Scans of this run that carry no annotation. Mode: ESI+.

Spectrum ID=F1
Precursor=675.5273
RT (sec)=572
{171.136, 49},{172.140, 33},{199.163, 34},{200.173, 41}
{227.202, 1000},{228.199, 172},{255.171, 38},{255.229, 825}
{256.233, 207},{271.222, 41},{283.263, 188},{311.271, 68}
{311.300, 155},{337.110, 49},{360.294, 34},{365.136, 148}
{384.271, 34},{403.247, 38}

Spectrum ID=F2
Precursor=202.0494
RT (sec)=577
{161.112, 210},{202.051, 1000}

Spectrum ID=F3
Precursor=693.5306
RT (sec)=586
{174.109, 825},{200.159, 813},{255.238, 913},{274.226, 600}
{283.251, 850},{319.246, 675},{323.894, 525},{363.136, 575}
{369.230, 750},{385.234, 688},{395.264, 575},{411.243, 1000}
{411.273, 738},{412.276, 988},{415.225, 588},{617.523, 988}
{652.494, 562},{691.486, 775}

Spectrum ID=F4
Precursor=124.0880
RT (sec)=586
{117.616, 56},{124.087, 1000}

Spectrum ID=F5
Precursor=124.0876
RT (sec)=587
{123.079, 103},{124.084, 1000},{124.311, 43},{124.554, 18}

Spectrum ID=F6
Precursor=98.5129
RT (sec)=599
{78.997, 465},{87.003, 1000},{88.007, 582},{88.956, 163}
{90.947, 395}

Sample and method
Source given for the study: environmental samples
Mass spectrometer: maXis
Sample: method: reverse phase C18, positive ESI, maXis II; treatment: cadaver decomposition; material: soil swab near human cadaver; setting: temperate forest facility
Project: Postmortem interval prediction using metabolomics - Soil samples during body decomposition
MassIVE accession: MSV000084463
